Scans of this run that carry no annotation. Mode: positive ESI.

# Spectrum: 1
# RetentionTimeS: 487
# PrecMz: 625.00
     mass abundance
  279.094        81
  300.269       113
  302.284       122
  312.268        99
  314.285       269
  326.285       124
  387.158        82
  411.199       999
  412.202       189
  529.183       139
END

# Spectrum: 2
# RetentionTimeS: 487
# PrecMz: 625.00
     mass abundance
  135.081       161
  300.269       152
  302.284       183
  312.269       137
  314.284       370
  326.284       177
  411.199       999
  412.203       199
  443.186       188
  529.183       463
END

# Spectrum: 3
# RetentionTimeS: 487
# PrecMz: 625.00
     mass abundance
  135.081       285
  300.269       186
  302.284       228
  314.284       445
  326.285       237
  395.149       178
  411.199       899
  443.186       413
  529.183       999
  530.186       272
END

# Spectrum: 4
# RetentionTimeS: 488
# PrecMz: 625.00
     mass abundance
  135.081       243
  302.284       166
  314.285       319
  326.284       176
  345.186       133
  395.149       188
  411.199       505
  443.186       418
  529.183       999
  530.187       294
END

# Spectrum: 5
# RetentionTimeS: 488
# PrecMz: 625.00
     mass abundance
  135.081       250
  302.285       158
  314.284       297
  326.284       160
  345.185       132
  395.149       196
  411.199       490
  443.185       394
  529.182       999
  530.186       289
END

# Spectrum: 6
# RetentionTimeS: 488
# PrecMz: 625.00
     mass abundance
  135.081       266
  300.269       149
  302.284       214
  314.284       380
  326.284       221
  395.149       204
  411.199       794
  443.186       434
  529.183       999
  530.187       296
END

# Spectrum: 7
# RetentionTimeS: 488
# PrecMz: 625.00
     mass abundance
  135.081       160
  302.285       158
  312.269       117
  314.284       334
  326.284       174
  411.199       999
  412.202       191
  443.185       237
  529.183       565
  530.186       149
END

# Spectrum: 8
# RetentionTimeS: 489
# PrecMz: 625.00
     mass abundance
  135.081        86
  282.222        84
  300.269        88
  302.285       135
  314.285       283
  326.285       136
  411.200       999
  412.203       190
  443.186       112
  529.184       259
END

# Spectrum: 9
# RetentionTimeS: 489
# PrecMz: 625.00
     mass abundance
  270.222        77
  300.269        80
  302.284       114
  312.268        72
  314.284       240
  326.284       113
  328.300        70
  411.199       999
  412.203       199
  529.183       106
END

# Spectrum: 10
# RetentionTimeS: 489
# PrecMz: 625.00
     mass abundance
  270.221        75
  300.269        74
  302.284       110
  312.269        68
  314.284       218
  316.300        64
  326.284       115
  328.299        76
  411.199       999
  412.202       200
END

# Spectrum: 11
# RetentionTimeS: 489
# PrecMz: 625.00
     mass abundance
  270.222        80
  300.269        80
  302.284       116
  312.269        72
  314.284       224
  316.300        66
  326.284       115
  328.300        77
  411.199       999
  412.203       184
END

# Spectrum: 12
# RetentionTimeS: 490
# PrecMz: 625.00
     mass abundance
  270.221        82
  300.269        86
  302.284       126
  312.269        74
  314.285       243
  316.299        83
  326.285       142
  328.300        90
  411.199       999
  412.202       197
END

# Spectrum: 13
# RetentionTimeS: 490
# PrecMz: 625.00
     mass abundance
  270.222        78
  300.269        97
  302.285       133
  312.269        90
  314.285       255
  316.300       103
  326.284       140
  328.299        95
  411.199       999
  412.203       206
END

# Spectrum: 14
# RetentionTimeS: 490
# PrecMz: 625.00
     mass abundance
  279.093        96
  300.269       110
  302.284       144
  312.269       100
  314.284       283
  316.300       138
  326.284       153
  328.300       104
  411.199       999
  412.202       184
END

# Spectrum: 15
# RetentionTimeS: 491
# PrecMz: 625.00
     mass abundance
   84.960       102
  300.268       119
  302.284       158
  312.269       104
  314.284       320
  316.300       167
  326.284       170
  328.300       122
  411.199       999
  412.203       198
END

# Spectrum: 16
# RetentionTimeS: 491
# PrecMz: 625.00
     mass abundance
   84.959       111
  300.268       138
  302.284       186
  312.268       129
  314.284       351
  316.300       189
  326.284       205
  328.301       140
  411.199       999
  412.202       174
END

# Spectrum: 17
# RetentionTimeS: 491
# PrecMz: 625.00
     mass abundance
  300.268       171
  302.284       220
  312.269       165
  314.284       437
  316.299       187
  326.284       251
  328.299       168
  411.199       999
  412.203       183
  487.172       165
END

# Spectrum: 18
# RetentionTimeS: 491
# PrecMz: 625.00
     mass abundance
  300.269       201
  302.284       251
  314.284       527
  316.300       200
  326.285       300
  328.300       195
  401.172       211
  411.199       999
  412.202       195
  487.173       286
END

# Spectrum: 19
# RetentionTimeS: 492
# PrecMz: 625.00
     mass abundance
  135.081       190
  300.269       231
  302.284       286
  312.268       193
  314.285       607
  326.284       311
  328.300       229
  401.173       368
  411.199       999
  487.173       345
END

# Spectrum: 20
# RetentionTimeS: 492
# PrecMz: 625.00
     mass abundance
   84.960       224
  300.269       257
  302.284       342
  312.268       231
  314.284       710
  326.284       359
  328.300       311
  401.172       559
  411.199       999
  487.173       317
END

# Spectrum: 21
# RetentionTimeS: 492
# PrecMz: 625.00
     mass abundance
   91.054       258
  300.268       260
  302.284       313
  304.300       306
  312.269       230
  314.284       688
  326.284       363
  328.300       342
  401.172       679
  411.199       999
END

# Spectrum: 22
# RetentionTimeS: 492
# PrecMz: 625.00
     mass abundance
   91.055       395
  212.238       280
  282.222       245
  302.285       349
  304.300       590
  314.284       748
  326.283       393
  328.300       399
  401.172       672
  411.199       999
END

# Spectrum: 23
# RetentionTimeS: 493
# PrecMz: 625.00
     mass abundance
   91.054       455
  212.238       379
  300.268       248
  302.284       278
  304.300       783
  314.284       674
  326.284       342
  328.300       336
  401.172       580
  411.199       999
END

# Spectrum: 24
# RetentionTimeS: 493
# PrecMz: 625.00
     mass abundance
   91.055       516
  212.237       416
  300.269       230
  302.284       291
  304.300       830
  314.284       654
  326.284       375
  328.300       359
  401.173       424
  411.199       999
END

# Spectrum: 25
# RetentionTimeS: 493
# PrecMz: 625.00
     mass abundance
   91.055       426
  212.238       316
  302.284       241
  304.301       668
  314.284       557
  326.285       330
  328.300       323
  375.250       297
  401.173       291
  411.199       999
END

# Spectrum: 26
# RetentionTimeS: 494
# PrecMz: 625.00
     mass abundance
   91.054       264
  302.284       213
  304.300       408
  314.284       494
  326.284       275
  328.299       276
  375.250       314
  401.173       214
  411.198       999
  437.193       204
END

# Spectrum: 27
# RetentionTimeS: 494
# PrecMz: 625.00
     mass abundance
   91.054       185
  302.284       197
  304.300       249
  314.284       489
  326.285       226
  328.299       234
  375.250       324
  411.199       999
  412.203       189
  437.193       230
END

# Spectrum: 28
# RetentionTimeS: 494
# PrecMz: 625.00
     mass abundance
  282.222       160
  302.284       176
  314.284       458
  326.284       221
  328.299       201
  375.250       240
  401.173       180
  411.199       999
  412.202       180
  437.194       199
END

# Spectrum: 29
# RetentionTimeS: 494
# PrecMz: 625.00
     mass abundance
  302.284       195
  314.284       475
  326.284       223
  328.300       203
  339.181       207
  375.250       183
  401.173       191
  411.198       999
  412.202       200
  437.192       157
END

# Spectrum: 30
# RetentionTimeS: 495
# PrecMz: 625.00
     mass abundance
  282.222       186
  290.284       258
  302.285       212
  314.284       475
  326.283       241
  328.300       220
  337.104       274
  339.181       248
  411.198       999
  412.201       187
END

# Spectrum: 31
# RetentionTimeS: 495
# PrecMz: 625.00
     mass abundance
  282.221       196
  290.285       375
  302.285       224
  314.284       557
  316.300       203
  326.285       261
  328.300       251
  337.105       436
  339.181       230
  411.199       999
END

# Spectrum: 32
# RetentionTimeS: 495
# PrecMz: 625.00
     mass abundance
  282.222       204
  290.285       434
  302.285       239
  314.284       592
  316.300       210
  326.284       302
  328.300       280
  337.105       637
  339.180       217
  411.199       999
END

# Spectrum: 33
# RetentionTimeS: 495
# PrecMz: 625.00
     mass abundance
  282.222       190
  290.284       369
  300.268       189
  302.285       235
  314.284       553
  316.299       217
  326.284       283
  328.300       316
  337.105       679
  411.199       999
END

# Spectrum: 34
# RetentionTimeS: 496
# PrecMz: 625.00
     mass abundance
   84.960       190
  282.221       187
  290.285       243
  302.284       228
  314.284       571
  316.299       235
  326.284       284
  328.300       345
  337.105       594
  411.199       999
END

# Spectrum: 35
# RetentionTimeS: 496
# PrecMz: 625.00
     mass abundance
  282.222       190
  302.284       221
  314.284       490
  316.300       202
  326.284       275
  328.300       373
  337.105       475
  401.172       192
  411.199       999
  412.203       182
END

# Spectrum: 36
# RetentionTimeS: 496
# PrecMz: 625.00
     mass abundance
   84.960       194
  282.223       192
  302.285       270
  314.284       575
  316.300       217
  326.285       314
  328.300       453
  337.105       349
  401.173       337
  411.199       999
END

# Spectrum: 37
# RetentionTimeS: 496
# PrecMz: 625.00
     mass abundance
  201.046       224
  208.170       236
  302.284       294
  314.284       639
  316.299       267
  326.285       386
  328.300       520
  337.105       230
  401.173       552
  411.199       999
END

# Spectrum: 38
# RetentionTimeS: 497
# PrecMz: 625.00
     mass abundance
   84.960       293
  208.170       290
  302.285       330
  314.284       807
  316.299       337
  326.284       547
  328.299       725
  337.234       294
  401.172       818
  411.199       999
END

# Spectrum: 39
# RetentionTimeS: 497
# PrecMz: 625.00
     mass abundance
   84.960       366
  302.284       464
  312.268       355
  314.284       989
  316.300       421
  326.284       813
  328.299       984
  337.234       384
  401.172       999
  411.199       854
END

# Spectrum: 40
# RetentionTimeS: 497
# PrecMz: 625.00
     mass abundance
   84.960       357
  282.222       333
  300.269       326
  302.284       400
  314.284       904
  316.300       407
  326.285       909
  328.300       999
  401.173       782
  411.199       652
END

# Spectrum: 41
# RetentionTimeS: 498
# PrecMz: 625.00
     mass abundance
   84.960       330
  279.094       336
  302.285       398
  314.284       852
  316.300       361
  326.284       914
  328.300       999
  401.172       518
  411.199       546
  497.237       324
END

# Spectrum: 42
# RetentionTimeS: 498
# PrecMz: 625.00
     mass abundance
  201.047       289
  279.094       301
  302.285       361
  314.284       844
  316.300       342
  326.284       970
  328.300       999
  401.172       306
  411.199       572
  497.236       323
END

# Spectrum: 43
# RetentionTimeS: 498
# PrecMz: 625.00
     mass abundance
   84.960       308
  201.047       381
  282.221       311
  302.284       327
  314.284       760
  316.300       345
  326.284       999
  328.300       919
  411.198       632
  497.236       372
END

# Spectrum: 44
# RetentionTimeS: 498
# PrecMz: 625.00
     mass abundance
   84.960       275
  279.094       266
  282.221       288
  302.284       297
  314.284       735
  316.300       327
  326.284       999
  328.300       878
  411.198       690
  497.235       373
END

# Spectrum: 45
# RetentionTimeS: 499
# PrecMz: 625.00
     mass abundance
  279.094       292
  282.222       280
  302.284       305
  314.284       764
  315.156       287
  316.300       318
  326.284       999
  328.300       789
  411.199       682
  497.236       415
END

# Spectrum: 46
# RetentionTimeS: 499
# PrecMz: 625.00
     mass abundance
  282.222       299
  302.285       308
  314.284       836
  315.157       353
  316.299       358
  317.173       309
  326.284       999
  328.300       822
  411.199       719
  497.236       414
END

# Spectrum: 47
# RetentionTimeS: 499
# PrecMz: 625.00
     mass abundance
  279.094       362
  314.284       863
  316.300       424
  317.173       389
  326.284       999
  328.299       798
  411.199       677
  419.149       347
  497.235       414
  553.182       375
END

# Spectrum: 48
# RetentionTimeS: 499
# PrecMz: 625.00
     mass abundance
  281.081       642
  302.285       334
  314.284       918
  316.300       461
  326.284       999
  328.299       799
  411.200       522
  419.148       855
  497.236       413
  553.182       935
END

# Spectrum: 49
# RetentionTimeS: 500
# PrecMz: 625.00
     mass abundance
  281.081       579
  314.284       497
  316.300       255
  326.284       513
  328.300       470
  419.148       821
  497.236       245
  553.182       999
  554.185       313
  575.166       354
END

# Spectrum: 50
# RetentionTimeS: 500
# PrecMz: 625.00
     mass abundance
  281.081       632
  314.284       386
  326.284       383
  328.300       366
  419.149       861
  420.153       226
  553.182       999
  554.185       307
  569.149       216
  575.165       331
END

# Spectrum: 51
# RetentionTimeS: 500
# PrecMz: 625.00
     mass abundance
  135.081       206
  281.081       560
  314.284       372
  326.284       347
  328.300       360
  419.148       859
  553.182       999
  554.185       308
  569.149       221
  575.165       305
END

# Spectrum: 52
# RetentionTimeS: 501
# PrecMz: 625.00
     mass abundance
  281.081       588
  290.285       238
  314.284       411
  326.284       430
  328.300       500
  419.149       848
  497.236       283
  553.182       999
  554.185       283
  575.164       305
END

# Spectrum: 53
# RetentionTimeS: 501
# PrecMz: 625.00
     mass abundance
  281.081       618
  290.284       372
  314.284       643
  326.284       696
  328.300       751
  419.148       898
  497.236       576
  553.182       999
  554.186       310
  575.165       339
END

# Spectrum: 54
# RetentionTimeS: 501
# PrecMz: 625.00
     mass abundance
  210.087       372
  281.082       349
  290.285       334
  314.284       709
  316.300       369
  326.285       670
  328.300       999
  419.150       533
  497.235       760
  553.182       602
END

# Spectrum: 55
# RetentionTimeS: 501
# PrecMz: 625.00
     mass abundance
  210.087       429
  279.093       300
  282.222       365
  302.285       330
  314.284       714
  316.300       359
  326.284       640
  327.168       486
  328.300       981
  497.236       999
END

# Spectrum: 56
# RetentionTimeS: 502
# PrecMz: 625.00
     mass abundance
  201.047       306
  210.086       422
  279.093       277
  282.222       300
  314.285       660
  316.300       288
  326.284       531
  327.168       914
  328.299       920
  497.236       999
END

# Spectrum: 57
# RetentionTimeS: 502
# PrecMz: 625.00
     mass abundance
  210.087       286
  282.221       200
  300.280       343
  302.284       206
  314.284       412
  326.284       332
  327.168       999
  328.300       567
  342.179       288
  497.236       585
END

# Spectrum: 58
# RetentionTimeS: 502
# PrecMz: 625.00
     mass abundance
  210.087       166
  300.287       155
  302.285       150
  314.284       281
  326.284       232
  327.168       999
  328.172       174
  328.300       349
  342.179       361
  497.235       387
END

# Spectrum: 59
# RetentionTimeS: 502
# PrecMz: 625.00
     mass abundance
  223.108       118
  300.283       195
  314.284       211
  316.300       126
  326.284       173
  327.168       999
  328.171       175
  328.300       267
  342.178       431
  497.235       248
END

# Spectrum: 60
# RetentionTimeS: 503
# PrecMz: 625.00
     mass abundance
  223.108       125
  314.284       207
  316.299       123
  326.284       178
  327.168       999
  328.171       164
  328.300       252
  342.178       477
  412.320       138
  497.236       192
END

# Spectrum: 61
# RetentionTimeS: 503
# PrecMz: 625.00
     mass abundance
  223.108       129
  314.284       235
  316.300       143
  326.285       192
  327.168       999
  328.171       166
  328.300       252
  342.179       569
  412.321       228
  497.236       156
END

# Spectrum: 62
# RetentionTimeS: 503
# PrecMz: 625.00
     mass abundance
  314.284       307
  316.299       198
  326.284       283
  327.168       999
  328.172       175
  328.300       374
  342.179       657
  412.320       374
  429.188       261
  497.236       161
END

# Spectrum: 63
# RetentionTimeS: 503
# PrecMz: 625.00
     mass abundance
  256.170       238
  282.222       253
  314.285       476
  316.301       313
  326.284       384
  327.168       999
  328.300       540
  342.179       686
  412.321       555
  429.188       967
END

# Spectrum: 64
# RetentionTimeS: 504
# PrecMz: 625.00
     mass abundance
  282.222       151
  314.284       234
  316.301       170
  326.285       189
  327.168       291
  328.300       315
  342.179       195
  412.321       226
  429.188       999
  430.193       238
END

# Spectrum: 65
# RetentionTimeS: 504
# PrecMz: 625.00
     mass abundance
  173.060        89
  207.065       122
  282.222        93
  314.285       140
  316.300        90
  326.285       110
  328.300       201
  429.188       999
  430.192       235
  619.180        92
END

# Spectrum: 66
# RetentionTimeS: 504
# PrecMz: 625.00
     mass abundance
  149.023        78
  173.060       100
  207.066       118
  265.108        70
  314.284        89
  326.285        82
  328.300       153
  429.188       999
  430.192       235
  619.181        85
END

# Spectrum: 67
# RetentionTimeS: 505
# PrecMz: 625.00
     mass abundance
  149.024        80
  173.060        87
  207.065       117
  265.107        73
  314.285        72
  326.285        61
  328.300       115
  429.188       999
  430.192       226
  619.180        80
END

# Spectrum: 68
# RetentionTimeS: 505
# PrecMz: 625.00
     mass abundance
  149.024        80
  173.060        95
  207.066       130
  265.108        76
  314.284        60
  328.300       110
  429.188       999
  430.192       224
  497.236        65
  619.181        92
END

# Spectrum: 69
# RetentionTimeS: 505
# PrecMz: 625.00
     mass abundance
  149.023        85
  173.060        93
  207.066       140
  265.107        86
  314.284        73
  328.300       122
  429.188       999
  430.192       231
  497.236        86
  619.181       108
END

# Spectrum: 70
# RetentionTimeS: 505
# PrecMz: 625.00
     mass abundance
  149.024       105
  173.060        93
  207.065       177
  265.108       101
  314.284        86
  328.299       149
  429.188       999
  430.192       224
  497.236       132
  619.181       128
END

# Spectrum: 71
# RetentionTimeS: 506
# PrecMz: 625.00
     mass abundance
  149.023       129
  207.066       215
  210.087       116
  265.108       131
  314.284       128
  328.300       216
  429.188       999
  430.192       216
  497.236       245
  619.181       165
END

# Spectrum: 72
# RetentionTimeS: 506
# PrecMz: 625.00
     mass abundance
  207.066       291
  210.086       212
  265.108       175
  314.284       182
  328.300       303
  429.189       999
  430.192       225
  497.237       420
  619.181       202
  621.417       187
END

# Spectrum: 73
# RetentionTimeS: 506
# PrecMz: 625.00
     mass abundance
  149.024       218
  207.065       313
  210.086       313
  314.284       223
  328.300       382
  429.189       999
  430.193       218
  497.236       593
  619.181       263
  621.418       299
END

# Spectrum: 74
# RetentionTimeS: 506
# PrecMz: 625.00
     mass abundance
  207.066       277
  210.086       301
  250.159       206
  314.284       212
  328.300       340
  429.188       999
  430.192       212
  497.236       578
  619.181       214
  621.418       347
END

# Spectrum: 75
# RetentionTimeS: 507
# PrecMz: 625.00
     mass abundance
  207.065       161
  210.087       187
  250.159       145
  290.285       135
  314.285       139
  328.300       210
  429.189       999
  430.192       230
  497.236       353
  621.419       267
END

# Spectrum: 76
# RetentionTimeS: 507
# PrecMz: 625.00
     mass abundance
  207.065       111
  210.086        95
  250.159       114
  314.285        99
  328.300       140
  429.188       999
  430.192       233
  497.236       195
  617.329       103
  621.418       217
END

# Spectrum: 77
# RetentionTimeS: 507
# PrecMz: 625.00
     mass abundance
  173.060        95
  207.066        82
  250.160        84
  328.300       106
  423.199        79
  429.188       999
  430.192       227
  497.236       114
  617.329        85
  621.418       190
END

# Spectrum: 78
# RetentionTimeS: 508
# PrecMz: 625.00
     mass abundance
  173.060        96
  207.065        61
  250.159        70
  328.300        94
  423.199       144
  429.188       999
  430.191       220
  497.236        70
  617.329        68
  621.418       196
END

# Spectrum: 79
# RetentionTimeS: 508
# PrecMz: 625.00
     mass abundance
  173.060       100
  250.159        64
  328.300        94
  340.300        87
  423.199       267
  429.188       999
  430.192       212
  515.263        71
  621.418       235
  622.423        69
END

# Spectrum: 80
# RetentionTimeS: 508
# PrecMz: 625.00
     mass abundance
  173.060        97
  328.300       125
  340.300       126
  423.199       532
  424.203       114
  429.188       999
  430.192       219
  515.264       113
  621.419       317
  622.421        95
END

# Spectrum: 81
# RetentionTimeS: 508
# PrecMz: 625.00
     mass abundance
  173.059        95
  328.300       174
  340.300       187
  423.199       999
  424.203       212
  429.188       939
  430.192       217
  515.263       161
  621.419       478
  622.421       152
END

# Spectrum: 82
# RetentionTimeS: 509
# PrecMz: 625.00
     mass abundance
  276.102        95
  328.300       138
  340.300       142
  423.199       999
  424.202       212
  429.188       494
  430.192       101
  515.263       117
  621.418       448
  622.421       135
END

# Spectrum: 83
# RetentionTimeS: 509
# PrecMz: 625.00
     mass abundance
  203.107        66
  276.102       131
  328.300       134
  340.300       112
  423.199       999
  424.203       205
  429.188       275
  515.262        78
  621.418       455
  622.422       139
END

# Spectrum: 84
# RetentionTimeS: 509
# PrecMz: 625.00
     mass abundance
  276.102       193
  282.221        74
  316.300        70
  328.300       148
  340.300        96
  423.199       999
  424.203       207
  429.189       220
  621.418       538
  622.422       164
END

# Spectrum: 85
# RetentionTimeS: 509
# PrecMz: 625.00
     mass abundance
  276.102       266
  305.109       116
  311.127       209
  328.300       171
  340.299        96
  423.199       999
  424.203       207
  429.188       293
  621.418       717
  622.422       222
END

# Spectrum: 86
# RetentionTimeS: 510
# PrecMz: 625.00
     mass abundance
  276.102       319
  305.109       261
  311.126       402
  328.299       247
  423.198       901
  424.202       181
  429.188       471
  599.263       216
  621.417       999
  622.421       309
END

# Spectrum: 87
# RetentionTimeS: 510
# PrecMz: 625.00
     mass abundance
  276.102       242
  305.110       307
  311.126       476
  328.300       225
  423.199       629
  429.189       551
  553.183       222
  599.263       258
  621.418       999
  622.421       306
END

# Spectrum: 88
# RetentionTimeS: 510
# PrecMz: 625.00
     mass abundance
  305.109       308
  311.126       498
  328.300       218
  389.175       173
  423.199       628
  429.188       599
  553.183       257
  599.264       290
  621.418       999
  622.421       299
END

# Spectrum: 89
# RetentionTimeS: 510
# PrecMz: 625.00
     mass abundance
  305.109       324
  311.127       497
  328.300       215
  389.174       160
  423.199       782
  429.188       628
  553.183       231
  599.263       274
  621.418       999
  622.421       286
END

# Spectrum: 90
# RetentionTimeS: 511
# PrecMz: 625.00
     mass abundance
  305.110       298
  311.127       456
  328.300       195
  423.199       999
  424.202       199
  429.189       549
  553.183       175
  599.263       259
  621.418       955
  622.421       291
END

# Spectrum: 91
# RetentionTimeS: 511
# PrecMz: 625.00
     mass abundance
  203.107       149
  305.110       231
  311.126       333
  328.300       153
  423.199       999
  424.202       207
  429.188       350
  599.263       188
  621.418       776
  622.422       240
END

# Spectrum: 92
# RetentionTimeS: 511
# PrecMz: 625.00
     mass abundance
  203.107       130
  305.110       183
  311.127       281
  328.300       118
  423.199       999
  424.202       205
  429.188       211
  599.263       152
  621.418       641
  622.422       190
END

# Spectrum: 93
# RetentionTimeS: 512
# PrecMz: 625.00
     mass abundance
  203.107       129
  305.110       165
  311.127       266
  328.300       122
  423.199       999
  424.202       192
  429.188       135
  599.264       139
  621.419       644
  622.422       197
END

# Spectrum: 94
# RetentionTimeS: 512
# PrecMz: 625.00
     mass abundance
  203.107       103
  305.110       165
  311.127       290
  328.300       147
  423.199       999
  424.202       198
  547.345       129
  599.263       152
  621.418       713
  622.421       218
END

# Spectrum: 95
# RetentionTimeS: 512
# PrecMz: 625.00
     mass abundance
  305.110       200
  311.127       370
  328.300       193
  423.199       999
  424.203       198
  425.213       124
  547.346       186
  599.264       173
  621.418       933
  622.422       285
END

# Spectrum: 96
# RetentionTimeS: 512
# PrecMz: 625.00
     mass abundance
  200.201       197
  305.110       202
  311.127       373
  328.300       245
  423.199       756
  424.203       152
  547.345       251
  599.264       163
  621.418       999
  622.422       309
END

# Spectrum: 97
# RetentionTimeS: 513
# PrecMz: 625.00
     mass abundance
  200.201       727
  305.109       186
  311.127       363
  328.300       245
  423.199       487
  429.188       181
  547.345       282
  599.264       148
  621.418       999
  622.422       309
END

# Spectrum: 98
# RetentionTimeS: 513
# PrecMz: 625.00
     mass abundance
   88.076       125
  200.201       999
  201.204       140
  311.127       151
  328.300       125
  423.199       127
  429.189       184
  547.345       157
  621.418       462
  622.422       139
END

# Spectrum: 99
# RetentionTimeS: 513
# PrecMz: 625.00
     mass abundance
   88.076       142
  102.092       126
  200.202       999
  201.205       159
  311.127        70
  328.300        61
  429.189       162
  547.345        86
  621.419       209
  622.422        63
END

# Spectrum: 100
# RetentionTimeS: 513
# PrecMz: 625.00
     mass abundance
   88.076       185
  102.092       159
  116.107        58
  200.202       999
  201.204       191
  311.127        40
  328.300        41
  429.188       176
  547.345        67
  621.418       129
END

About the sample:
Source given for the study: cover crops
Sample: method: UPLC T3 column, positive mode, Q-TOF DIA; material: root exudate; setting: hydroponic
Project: CoverCrop RootExudates LCMS/MS DIA
Keywords: cover crops, root exudates
